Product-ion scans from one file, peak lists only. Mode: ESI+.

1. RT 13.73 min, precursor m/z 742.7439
59.0495;8
180.8428;7
199.9160;7
307.6954;6
426.8302;8
492.7564;12
510.7661;40
528.7791;100
546.7902;66
579.5345;7

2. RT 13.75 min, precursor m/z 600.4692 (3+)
133.0860;17
164.9311;3
177.1120;13
221.1384;4
284.8892;8
386.8374;30
404.8478;100
415.2536;34
502.8280;3
600.4747;5
872.4072;2
893.1713;3
1414.3501;3
1464.9469;3

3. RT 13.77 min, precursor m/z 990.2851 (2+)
223.0641;15
225.0429;11
281.0515;10
285.0099;34
299.0615;39
300.0627;11
355.0700;100
356.0708;31
357.0690;13
359.0287;37
360.0282;12
371.1025;14
429.0898;24
430.0898;11

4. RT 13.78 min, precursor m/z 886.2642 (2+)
223.0636;13
225.0426;12
237.0791;92
238.0810;12
281.0512;12
285.0092;24
299.0620;53
355.0698;100
356.0695;45
357.0684;12
359.0270;68
429.0897;29
430.0888;10
672.6833;12

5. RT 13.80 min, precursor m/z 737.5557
74.0969;5
134.9043;5
138.9630;5
156.0187;4
220.0409;4
737.5572;100

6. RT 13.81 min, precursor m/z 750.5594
88.1122;100
548.8358;2
551.5854;2

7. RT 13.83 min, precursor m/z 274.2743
106.0402;1
188.2069;1
274.2740;100

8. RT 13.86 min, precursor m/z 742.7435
60.0810;8
294.9700;6
426.8285;10
510.7670;26
528.7792;100
546.7883;56

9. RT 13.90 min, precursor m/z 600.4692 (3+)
133.0861;24
164.9309;2
177.1122;11
284.8880;9
371.2274;3
386.8375;32
404.8477;100
415.2543;42
502.8252;2
600.4655;5
877.0018;3

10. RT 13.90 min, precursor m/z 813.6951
198.0723;7
262.0126;9
681.1342;10
707.5096;9
755.9084;9
813.6965;100

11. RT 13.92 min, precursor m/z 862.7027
60.0810;100
98.0482;42
151.0184;41
175.9930;47
195.1778;43
386.9149;41
528.7814;69
568.7749;59
709.2430;50
766.0602;50
780.8276;48
785.8796;49

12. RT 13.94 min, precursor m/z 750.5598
88.1122;100
636.6969;2

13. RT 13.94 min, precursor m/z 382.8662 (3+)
142.9481;8
164.9301;63
244.8963;5
262.9068;19
266.8784;44
284.8890;100
346.8456;3
364.8552;4
382.8649;2

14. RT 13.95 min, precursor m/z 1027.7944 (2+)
225.0429;10
281.0514;12
285.0089;29
299.0615;40
300.0636;10
355.0701;100
356.0701;37
357.0687;14
359.0287;44
360.0298;14
361.0276;9
371.1007;17
429.0892;18
430.0925;14

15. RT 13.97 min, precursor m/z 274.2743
91.3671;4
274.2742;100

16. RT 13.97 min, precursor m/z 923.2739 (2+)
223.0632;9
225.0421;10
237.0790;77
238.0803;9
285.0102;22
299.0616;58
341.0176;7
355.0700;100
356.0709;31
359.0290;33
360.0280;8
371.1002;7
429.0899;23
430.0886;10

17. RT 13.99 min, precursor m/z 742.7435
75.0844;6
88.1071;6
209.2087;6
228.2107;6
408.8173;8
426.8270;7
510.7668;36
528.7780;100
546.7892;58

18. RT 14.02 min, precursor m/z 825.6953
79.0387;8
88.9565;9
521.7324;13
627.3383;11
825.7031;100

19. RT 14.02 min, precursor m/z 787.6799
58.0460;10
271.2098;12
375.1580;12
559.4701;13
747.6057;15
787.6743;100

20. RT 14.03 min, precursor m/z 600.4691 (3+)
133.0859;17
164.9301;3
177.1120;9
284.8891;9
382.8659;2
386.8361;29
404.8475;100
415.2535;31
502.8259;2
527.3300;2
571.5060;2
600.4720;8
956.6122;3
1533.6459;3

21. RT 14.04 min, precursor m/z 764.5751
60.0812;5
102.1278;100
133.9906;5
251.2550;5
360.2812;7
711.6542;6
762.7083;7

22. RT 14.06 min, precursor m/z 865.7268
105.8798;7
438.6674;8
501.9825;9
782.1912;9
865.7192;100

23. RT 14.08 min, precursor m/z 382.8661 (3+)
142.9481;9
164.9301;69
244.8963;7
262.9069;16
266.8782;43
284.8889;100
346.8450;4
364.8545;6
382.8657;3

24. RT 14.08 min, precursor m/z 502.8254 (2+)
88.1122;7
91.3675;3
164.9300;26
266.8784;18
284.8889;53
288.8609;3
306.8722;12
368.8263;22
386.8372;100
404.8478;77

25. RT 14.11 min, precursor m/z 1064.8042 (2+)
225.0431;14
285.0099;38
286.0114;11
299.0618;45
341.0177;10
355.0701;100
356.0720;33
357.0677;21
359.0287;47
360.0290;13
361.0273;11
371.1023;18
429.0901;28
430.0894;15

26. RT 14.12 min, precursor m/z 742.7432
59.0494;7
101.9976;6
126.9566;5
184.9212;6
255.8772;6
407.1405;6
426.8311;8
430.9460;6
452.5549;6
510.7665;36
528.7770;100
546.7888;63
634.7603;7
720.3857;7

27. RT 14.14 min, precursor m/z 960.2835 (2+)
223.0636;15
225.0430;13
237.0793;74
238.0802;19
285.0092;35
299.0614;37
355.0700;100
356.0698;27
357.0693;15
359.0281;50
360.0322;14
371.1028;19
429.0896;32
666.7463;20

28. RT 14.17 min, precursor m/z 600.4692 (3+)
133.0859;19
177.1121;14
284.8895;8
382.8687;3
386.8375;34
404.8479;100
415.2552;39
497.3003;2
502.8262;7
504.5764;2
600.4676;8
755.5870;2
891.7841;2
990.5816;3

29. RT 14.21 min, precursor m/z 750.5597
88.1122;100
126.1087;2
146.0722;2
566.4390;2

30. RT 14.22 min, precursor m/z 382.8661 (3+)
142.9482;8
164.9302;67
244.8967;7
262.9070;17
266.8782;43
284.8889;100
346.8439;3
364.8542;5
382.8674;4

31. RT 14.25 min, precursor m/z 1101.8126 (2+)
223.0637;10
225.0435;11
281.0510;8
285.0097;28
299.0615;45
300.0630;11
355.0699;100
356.0704;31
357.0681;19
359.0289;54
360.0290;19
371.1026;12
429.0915;26
430.0902;13

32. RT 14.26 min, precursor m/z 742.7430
142.9480;6
200.9069;5
408.8165;7
426.8273;7
510.7654;44
528.7795;100
546.7896;59

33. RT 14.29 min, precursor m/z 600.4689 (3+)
133.0860;21
177.1114;16
221.1382;3
284.8898;8
386.8379;27
404.8476;100
415.2540;47
502.8278;3
517.0312;2
600.4738;9
681.9835;3

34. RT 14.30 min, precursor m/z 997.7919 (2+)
223.0633;8
225.0430;18
237.0791;78
238.0810;17
285.0101;32
299.0622;39
300.0629;12
355.0701;100
356.0711;33
357.0695;16
359.0286;47
360.0300;15
371.1008;14
429.0879;30

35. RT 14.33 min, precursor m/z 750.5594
88.1121;100
173.1143;3
296.5196;2

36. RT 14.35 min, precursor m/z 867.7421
108.9636;6
112.9689;7
351.0281;8
412.9682;8
867.7404;100

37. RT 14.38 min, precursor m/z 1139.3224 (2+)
281.0515;7
285.0099;35
286.0105;12
299.0609;48
300.0629;12
341.0190;13
355.0698;100
356.0705;42
357.0669;30
359.0282;48
360.0298;19
372.1021;8
429.0894;30
430.0907;16

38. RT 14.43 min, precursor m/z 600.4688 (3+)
133.0858;16
177.1121;12
284.8885;9
368.8288;3
371.2234;2
382.8712;2
386.8371;27
404.8476;100
415.2539;38
502.8269;4
600.4709;11
844.7339;2
1078.1168;2
1701.0800;2

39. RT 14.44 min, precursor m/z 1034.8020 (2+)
223.0638;14
225.0429;14
237.0794;88
238.0804;16
285.0101;32
299.0617;48
300.0631;15
355.0699;100
356.0699;38
357.0688;15
359.0289;52
371.1021;15
429.0883;26
430.0916;15

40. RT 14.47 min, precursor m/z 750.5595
59.0493;2
60.0117;2
88.1121;100
274.8812;2
352.8783;3
549.3692;2

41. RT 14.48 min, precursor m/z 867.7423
159.9126;5
384.2423;5
716.2128;6
867.7430;100

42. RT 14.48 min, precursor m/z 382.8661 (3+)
142.9483;9
164.9301;63
244.8962;6
262.9068;18
266.8783;39
284.8890;100
346.8443;3
364.8556;4
382.8660;2

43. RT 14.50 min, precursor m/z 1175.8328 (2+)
225.0439;6
281.0520;12
285.0094;37
286.0120;6
299.0612;46
300.0617;6
341.0182;13
355.0702;100
356.0703;32
357.0684;17
359.0287;58
360.0305;18
371.1022;23
429.0891;24

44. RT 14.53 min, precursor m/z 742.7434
117.1134;5
278.8483;7
329.2225;5
408.8163;7
426.8305;7
510.7652;40
528.7769;100
546.7903;65
569.4769;6

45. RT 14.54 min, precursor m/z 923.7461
115.1360;65
140.2249;71
151.6360;58
176.5188;58
179.7603;64
199.8114;84
923.7397;100

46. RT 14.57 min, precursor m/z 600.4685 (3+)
133.0859;18
164.9294;3
177.1120;15
221.1392;2
266.8781;2
268.3537;2
284.8894;5
335.5965;2
386.8372;34
404.8474;100
415.2545;35
502.8262;3
600.4725;11
685.5947;3

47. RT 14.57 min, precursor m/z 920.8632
88.1121;100
353.6881;7
376.2469;8
478.2120;7
684.9693;7

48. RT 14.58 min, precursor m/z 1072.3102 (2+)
237.0792;100
238.0809;20
285.0100;37
299.0623;45
301.0607;14
355.0702;99
356.0712;54
357.0703;30
359.0281;55
360.0302;24
371.1022;20
372.1046;15
429.0894;34
430.0897;18

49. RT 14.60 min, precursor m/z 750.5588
88.1122;100
172.0335;2
332.0495;2
464.1797;2
541.4313;2

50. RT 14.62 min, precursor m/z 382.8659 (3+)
142.9482;8
164.9301;65
244.8962;5
262.9070;19
266.8785;41
284.8889;100
346.8456;4
364.8541;6
382.8657;2

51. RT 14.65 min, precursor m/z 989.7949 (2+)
225.0431;14
239.0952;11
281.0498;9
285.0100;42
299.0619;54
300.0638;10
355.0705;100
356.0709;40
357.0681;16
359.0294;36
371.1023;15
429.0920;15
430.0891;12
1848.1193;12

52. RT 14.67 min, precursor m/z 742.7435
59.0495;7
76.0005;5
102.8705;5
286.0228;5
309.7585;6
357.3904;6
408.8204;8
426.8292;10
492.7664;7
510.7693;41
528.7778;100
546.7900;67
553.1860;5
610.5336;6

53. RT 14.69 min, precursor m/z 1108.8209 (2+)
223.0638;12
237.0791;69
238.0801;18
285.0090;30
299.0614;37
341.0177;13
355.0695;100
356.0697;25
357.0691;21
359.0280;49
360.0300;16
371.1012;12
429.0888;23
430.0910;11

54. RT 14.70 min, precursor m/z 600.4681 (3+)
133.0859;18
164.9298;4
177.1119;12
221.1372;3
284.8889;3
371.2273;2
386.8375;30
404.8479;100
415.2532;35
600.4656;4
626.9531;2
951.1113;2
1136.9838;3

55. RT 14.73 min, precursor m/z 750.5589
88.1122;100
555.4212;2

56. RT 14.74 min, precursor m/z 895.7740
70.0004;7
158.1420;9
235.1156;10
343.8535;10
895.7665;100

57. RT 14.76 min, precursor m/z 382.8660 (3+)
142.9481;8
164.9302;68
244.8963;6
262.9069;19
266.8784;44
284.8889;100
346.8455;4
364.8548;5
382.8638;3

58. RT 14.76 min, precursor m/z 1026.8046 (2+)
225.0425;8
285.0102;41
299.0625;60
355.0692;100
356.0709;39
357.0710;16
359.0295;58
360.0295;24
371.1022;25
372.1057;9
429.0909;36
1465.6383;9
1797.6465;10
2011.9855;12

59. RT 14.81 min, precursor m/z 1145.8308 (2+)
223.0637;12
237.0795;74
238.0804;15
285.0094;31
299.0619;40
300.0589;13
355.0701;100
356.0704;31
357.0680;15
359.0282;47
360.0269;14
371.1009;14
429.0882;27
430.0906;12

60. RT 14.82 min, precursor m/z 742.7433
178.1626;5
182.8483;5
408.8177;9
426.8349;15
448.8084;5
510.7670;30
528.7784;100
538.1791;6
546.7896;52
722.3032;5

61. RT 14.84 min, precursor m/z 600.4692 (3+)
133.0860;24
164.9297;3
177.1122;13
221.1393;3
284.8892;4
368.8250;4
382.8704;4
386.8369;31
404.8476;100
415.2537;37
600.4736;10
935.6324;3
1115.4343;3
1740.1276;3

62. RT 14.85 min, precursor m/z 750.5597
88.1122;100
91.3667;5
122.7236;2
322.4475;2

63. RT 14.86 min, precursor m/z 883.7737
74.9491;5
112.0958;6
115.1455;5
595.4861;7
659.0333;7
883.7732;100

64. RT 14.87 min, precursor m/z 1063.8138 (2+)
149.0449;7
225.0433;20
285.0089;38
299.0614;48
300.0631;12
355.0699;100
356.0717;35
357.0671;13
359.0278;54
360.0298;11
371.1034;13
429.0908;28
1107.8514;7
1301.6643;7

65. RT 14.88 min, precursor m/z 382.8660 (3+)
142.9482;8
164.9301;69
244.8963;6
262.9070;17
266.8783;45
284.8890;100
346.8453;3
364.8555;6
382.8666;3

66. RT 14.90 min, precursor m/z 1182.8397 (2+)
223.0639;13
225.0433;17
237.0795;100
238.0806;17
285.0100;44
299.0614;60
355.0698;99
356.0697;35
357.0677;14
359.0284;60
360.0296;16
371.1015;16
429.0862;34
430.0922;14

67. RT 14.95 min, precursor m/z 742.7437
59.0494;6
59.9359;4
68.9175;4
68.9328;4
85.8852;5
86.8927;5
142.9491;7
290.9349;6
408.8199;6
510.7655;39
528.7790;100
546.7872;44
592.3080;5

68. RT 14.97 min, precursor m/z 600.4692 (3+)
133.0859;19
177.1125;14
221.1381;3
284.8889;7
371.2274;2
386.8378;28
404.8477;100
415.2539;37
600.4720;3
1180.9473;2
1302.7300;3

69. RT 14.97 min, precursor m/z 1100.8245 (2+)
225.0448;11
285.0111;21
299.0616;51
301.0608;7
355.0699;100
356.0721;33
357.0703;6
359.0279;40
360.0300;8
371.1010;23
429.0899;25
430.0921;6
605.8765;6
1272.3409;6

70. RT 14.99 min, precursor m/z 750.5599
88.1122;100
144.9099;2
321.3494;2
382.6918;2
725.3400;2

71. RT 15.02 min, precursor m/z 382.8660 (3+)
142.9482;9
164.9301;68
244.8960;6
262.9069;19
266.8781;43
284.8888;100
346.8447;3
364.8547;7
382.8639;3

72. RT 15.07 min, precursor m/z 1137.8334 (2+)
223.0648;7
281.0519;8
285.0110;31
299.0624;40
341.0191;7
355.0701;100
356.0716;29
357.0694;22
359.0284;47
360.0306;16
371.1027;22
429.0896;17
430.0901;7
1235.0259;6

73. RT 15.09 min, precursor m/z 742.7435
59.0495;6
171.9191;5
408.8212;9
426.8292;12
448.8115;9
510.7674;49
528.7787;100
546.7908;62

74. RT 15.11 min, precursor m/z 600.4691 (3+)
133.0860;20
164.9303;4
177.1121;14
284.8882;8
386.8380;27
404.8477;100
415.2538;39
506.1353;2
600.4722;7
686.2645;2
1111.5574;3

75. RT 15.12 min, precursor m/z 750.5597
59.0495;2
88.1122;100
188.1439;2
365.1602;2
462.0069;2

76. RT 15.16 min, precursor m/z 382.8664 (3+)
142.9480;8
164.9301;65
244.8963;5
262.9069;17
266.8782;45
284.8889;100
346.8446;4
364.8547;5
382.8651;2

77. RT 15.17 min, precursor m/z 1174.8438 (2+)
225.0431;9
281.0528;7
285.0099;28
299.0618;37
300.0627;8
341.0184;6
355.0699;100
356.0717;28
357.0655;8
359.0294;47
360.0294;17
371.1015;10
429.0906;23
2002.4152;6

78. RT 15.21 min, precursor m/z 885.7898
63.0912;6
107.8697;8
108.9425;8
256.9485;9
293.9737;8
601.5208;13
771.6985;10
782.3562;9
819.4662;10
885.7846;100

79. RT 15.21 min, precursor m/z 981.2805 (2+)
221.0845;19
223.0648;14
225.0436;34
239.0955;46
281.0532;13
285.0110;16
299.0620;100
355.0702;100
356.0719;32
359.0295;50
371.1030;17
429.0896;55
1416.0247;13
1416.4421;15

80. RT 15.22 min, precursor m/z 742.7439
56.0833;4
59.0496;11
64.0028;5
84.0788;5
142.9487;9
426.8294;11
510.7666;38
528.7781;100
546.7862;62
591.8400;7

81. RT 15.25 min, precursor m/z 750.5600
88.1122;100
177.9657;2

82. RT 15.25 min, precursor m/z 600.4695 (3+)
133.0859;19
164.9301;3
177.1123;16
221.1393;3
284.8889;8
306.8691;3
382.8645;3
386.8369;35
404.8482;100
415.2531;33
502.8254;3
600.4705;11
632.5782;2
738.9531;2

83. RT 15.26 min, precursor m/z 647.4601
213.1137;2
227.9954;3
238.1982;2
374.4440;3
441.2899;4
470.1618;3
475.0861;3
647.4600;100

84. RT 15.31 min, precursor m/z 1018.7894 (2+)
221.0842;21
223.0641;17
225.0433;36
239.0951;50
281.0514;17
285.0110;24
299.0620;76
300.0632;20
355.0704;100
356.0722;31
357.0692;17
359.0286;36
360.0283;10
429.0865;39

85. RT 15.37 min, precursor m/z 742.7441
59.0493;15
192.1101;8
364.6819;7
408.8161;10
426.8281;24
510.7667;52
528.7799;100
545.6495;7
546.7863;64
596.5707;7

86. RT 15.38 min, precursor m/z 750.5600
88.1122;100
355.2383;2

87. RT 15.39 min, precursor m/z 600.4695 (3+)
133.0861;21
164.9308;2
177.1121;15
284.8888;4
368.8282;3
382.8653;2
386.8382;36
404.8478;100
415.2532;39
600.4721;9
771.5197;2
1466.9180;3
1708.0377;3
1756.0947;3

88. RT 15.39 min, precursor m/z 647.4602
59.0495;2
69.0612;3
87.8974;2
310.0106;3
347.1765;4
437.2407;3
441.2965;5
647.4590;100

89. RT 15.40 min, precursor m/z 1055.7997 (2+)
149.0446;16
221.0843;21
225.0435;33
239.0952;47
281.0514;13
285.0099;18
299.0618;69
300.0628;18
341.0193;14
355.0707;100
356.0705;38
357.0697;15
359.0285;43
429.0897;36

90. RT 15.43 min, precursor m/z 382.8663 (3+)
142.9484;9
164.9301;67
244.8963;6
262.9071;18
266.8784;40
284.8890;100
346.8436;4
364.8552;5
382.8653;2

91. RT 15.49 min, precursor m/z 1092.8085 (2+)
221.0841;25
223.0640;18
225.0430;32
239.0946;44
281.0516;20
285.0098;31
299.0616;74
300.0627;22
355.0694;100
356.0692;34
357.0692;20
359.0288;45
360.0284;16
429.0912;34

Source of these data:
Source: Homo sapiens
MS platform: Thermo Q Exactive Orbitrap
Method: positive polarity, reversed-phase C18
Material: LNCaP AI cells
Extract: butanol-methanol (1:1)
Sample: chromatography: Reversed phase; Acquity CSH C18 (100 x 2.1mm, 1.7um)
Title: THEM6-mediated lipid remodelling sustains stress resistance in cancer
